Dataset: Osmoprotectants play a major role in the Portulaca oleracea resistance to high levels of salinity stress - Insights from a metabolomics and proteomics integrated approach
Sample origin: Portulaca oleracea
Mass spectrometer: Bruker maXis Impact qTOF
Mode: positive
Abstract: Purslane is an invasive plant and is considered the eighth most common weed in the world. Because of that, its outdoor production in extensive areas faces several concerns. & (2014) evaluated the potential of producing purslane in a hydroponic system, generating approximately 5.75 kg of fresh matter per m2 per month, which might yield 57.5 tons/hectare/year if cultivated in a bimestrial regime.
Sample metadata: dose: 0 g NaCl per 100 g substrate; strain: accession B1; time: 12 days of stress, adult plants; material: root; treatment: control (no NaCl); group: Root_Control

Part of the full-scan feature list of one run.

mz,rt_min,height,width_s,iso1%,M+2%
346.3,0.08,2.5e3,1,-,-
383.3,0.08,2.4e3,2,-,-
431.4,0.08,2.4e3,4,-,-
420.3,0.08,2.3e3,2,-,-
543.4,0.08,2.1e3,2,-,-
427.4,0.08,2.0e3,3,-,-
796.7,0.08,1.9e3,3,-,-
557.5,0.08,1.8e3,3,-,-
390.4,0.08,1.8e3,3,-,-
529.5,0.08,1.6e3,3,-,-
445.4,0.08,1.6e3,3,-,-
599.6,0.08,1.5e3,3,-,-
433.4,0.08,1.5e3,3,-,-
391.4,0.08,1.5e3,3,-,-
571.5,0.08,1.5e3,3,-,-
358.3,0.08,1.4e3,3,-,-
291.2,0.08,1.4e3,2,-,-
386.3,0.08,1.4e3,3,-,-
445.4,0.08,1.3e3,3,-,-
352.2,0.08,1.3e3,3,-,-
340.3,0.08,1.2e3,5,-,-
408.4,0.08,9.1e2,3,-,-
586.0,0.08,8.4e2,3,-,-
542.4,0.09,2.4e3,2,-,-
498.3,0.09,2.1e3,2,-,-
317.3,0.09,2.1e3,3,-,-
958.8,0.09,2.1e3,2,48,-
960.8,0.09,2.0e3,4,77,-
1311.0,0.09,2.0e3,3,58,-
339.3,0.09,1.8e3,3,-,-
1004.8,0.09,1.8e3,2,-,-
432.3,0.09,1.6e3,2,-,-
397.3,0.09,1.6e3,3,-,-
354.3,0.09,1.6e3,2,-,-
518.4,0.09,1.6e3,2,-,-
914.7,0.09,1.6e3,2,-,-
447.4,0.09,1.6e3,2,-,-
353.3,0.09,1.6e3,3,-,-
1058.0,0.09,1.6e3,3,-,-
828.6,0.09,1.5e3,2,-,-
1575.0,0.09,1.4e3,3,-,-
340.3,0.09,1.4e3,2,-,-
782.6,0.09,1.4e3,3,-,-
468.4,0.09,1.3e3,20,-,-
414.3,0.09,1.3e3,3,-,-
850.6,0.09,1.3e3,2,-,-
397.3,0.09,1.3e3,3,-,-
328.2,0.09,1.3e3,3,-,-
337.2,0.09,1.2e3,2,-,-
466.5,0.09,1.2e3,2,-,-
917.7,0.09,1.1e3,2,-,-
521.4,0.09,1.1e3,2,-,-
469.4,0.09,1.1e3,2,-,-
367.3,0.09,1.1e3,3,-,-
455.4,0.09,1.1e3,4,-,-
870.7,0.09,1.0e3,2,-,-
439.4,0.09,8.5e2,3,-,-
306.2,0.09,8.2e2,3,-,-
388.4,0.09,2.5e3,2,-,-
502.4,0.09,2.2e3,2,-,-
398.3,0.09,2.0e3,2,-,-
298.3,0.09,1.9e3,2,-,-
424.4,0.09,1.7e3,2,-,-
613.5,0.09,1.5e3,3,-,-
367.3,0.09,1.5e3,2,-,-
872.7,0.09,1.3e3,2,79,-
412.4,0.09,1.2e3,2,-,-
389.3,0.09,1.1e3,2,-,-
394.3,0.09,1.0e3,2,-,-
556.4,0.09,9.4e2,3,-,-
311.2,0.10,2.5e3,3,-,-
1246.8,0.10,2.3e3,2,-,-
352.9,0.10,2.1e3,2,-,-
375.0,0.10,1.9e3,2,-,-
718.8,0.10,1.8e3,3,-,-
435.4,0.10,1.8e3,3,-,-
314.3,0.10,1.7e3,3,-,-
967.1,0.10,1.6e3,3,-,-
627.6,0.10,1.4e3,3,-,-
955.9,0.10,1.1e3,2,-,-
896.7,0.10,1.1e3,5,-,-
298.2,0.10,1.1e3,3,-,-
644.0,0.10,1.0e3,6,-,-
570.4,0.10,8.8e2,4,-,-
383.3,0.11,2.3e3,2,-,-
311.3,0.11,2.1e3,3,-,-
399.4,0.11,1.9e3,2,-,-
476.4,0.11,1.8e3,2,-,-
413.4,0.11,1.7e3,2,-,-
1130.0,0.11,1.7e3,4,-,-
344.3,0.11,1.7e3,2,-,-
380.4,0.11,1.7e3,3,-,-
339.3,0.11,1.6e3,3,-,-
372.3,0.11,1.6e3,3,-,-
319.2,0.11,1.6e3,3,-,-
369.3,0.11,1.5e3,3,-,-
810.7,0.11,1.5e3,2,-,-
748.0,0.11,1.2e3,3,-,-
501.5,0.11,1.2e3,2,-,-
1294.0,0.11,8.8e2,2,-,-
1638.0,0.11,8.6e2,3,-,-
934.6,0.12,1.9e3,4,73,-
925.0,0.12,1.9e3,2,-,-
442.9,0.13,1.1e3,3,-,-
560.9,0.14,1.7e3,2,-,-
323.1,0.16,1.6e3,5,-,-
362.9,0.19,1.5e3,5,-,-
330.2,0.19,8.2e2,9,-,-
471.8,0.21,1.4e3,12,-,-
307.3,0.22,1.4e3,3,-,-
362.9,0.23,1.4e3,5,-,-
430.9,0.24,9.2e2,5,-,-
291.3,0.25,1.4e3,4,-,-
353.3,0.25,9.3e2,3,-,-
327.2,0.26,1.7e3,3,-,-
293.3,0.26,1.3e3,9,-,-
489.8,0.26,1.1e3,8,-,-
585.3,0.27,2.0e3,4,-,-
360.3,0.27,8.3e2,8,-,-
327.2,0.29,1.6e3,3,-,-
301.1,0.31,1.8e3,4,-,-
291.3,0.31,1.1e3,11,-,-
623.0,0.32,2.3e3,21,-,-
512.4,0.32,9.0e2,3,-,-
327.2,0.34,1.6e3,4,-,-
305.3,0.34,1.0e3,12,-,-
362.9,0.35,1.8e3,9,-,-
955.2,0.35,8.5e2,5,-,-
307.3,0.36,1.1e3,8,-,-
305.3,0.37,1.0e3,3,-,-
341.3,0.37,8.7e2,8,-,-
432.3,0.37,8.1e2,8,-,-
301.1,0.38,1.9e3,6,-,-
327.2,0.39,2.0e3,5,-,-
681.5,0.39,9.1e2,6,-,-
1012.7,0.40,9.8e2,6,-,-
485.3,0.41,2.4e3,43,-,-
317.2,0.41,1.0e3,11,-,-
1523.0,0.41,8.4e2,7,-,-
362.9,0.42,1.6e3,7,-,-
339.3,0.42,9.7e2,20,-,-
896.6,0.43,1.1e3,8,-,-
440.9,0.43,9.8e2,12,-,-
923.0,0.44,2.5e3,22,-,-
293.3,0.44,1.2e3,8,-,-
461.4,0.44,8.6e2,18,-,-
324.2,0.44,8.2e2,13,-,-
301.1,0.45,1.7e3,2,-,-
327.0,0.45,1.2e3,21,-,-
438.4,0.45,9.8e2,15,-,-
331.0,0.45,8.2e2,8,-,-
486.3,0.46,1.1e3,29,-,-
307.3,0.46,8.8e2,10,-,-
291.3,0.48,8.7e2,6,-,-
323.1,0.49,2.2e3,2,-,-
301.1,0.49,1.5e3,3,-,-
955.2,0.49,8.4e2,4,-,-
327.2,0.50,1.6e3,6,-,-
331.9,0.50,1.2e3,21,-,-
925.7,0.50,1.0e3,6,61,-
372.9,0.54,1.3e3,40,-,-
301.1,0.55,1.8e3,4,-,-
371.3,0.56,2.2e3,3,-,-
293.3,0.56,1.0e3,6,-,-
492.8,0.56,1.0e3,15,-,-
509.8,0.57,9.1e2,29,-,-
719.9,0.57,8.8e2,8,-,-
307.3,0.57,8.6e2,3,-,-
317.3,0.57,8.5e2,5,-,-
810.1,0.57,8.2e2,11,-,-
373.9,0.59,8.8e2,6,-,-
327.2,0.59,2.0e3,8,-,-
490.9,0.59,1.1e3,35,-,-
838.6,0.59,8.9e2,21,-,-
323.1,0.60,2.2e3,6,-,-
296.3,0.61,9.2e2,8,-,-
371.3,0.63,2.2e3,5,-,-
362.9,0.63,1.4e3,5,-,-
430.9,0.63,1.1e3,15,-,-
315.1,0.63,1.2e3,14,-,-
308.2,0.66,8.3e2,9,-,-
362.9,0.67,1.3e3,3,-,-
295.3,0.69,2.0e3,7,-,-
323.1,0.70,2.4e3,4,-,-
285.0,0.70,1.9e3,35,-,-
353.3,0.71,9.7e2,32,-,-
352.9,0.71,8.3e2,5,-,-
300.2,0.71,8.1e2,3,-,-
471.8,0.72,1.2e3,14,-,-
486.3,0.72,1.0e3,13,-,-
291.3,0.72,9.1e2,13,-,-
489.8,0.73,1.0e3,11,-,-
371.3,0.73,2.5e3,5,-,-
378.9,0.73,8.3e2,2,-,-
897.1,0.73,8.1e2,5,-,-
604.8,0.74,1.0e3,18,-,-
323.1,0.75,2.3e3,4,-,-
301.1,0.75,2.2e3,10,-,-
295.3,0.75,1.9e3,3,-,-
424.9,0.75,1.4e3,14,-,-
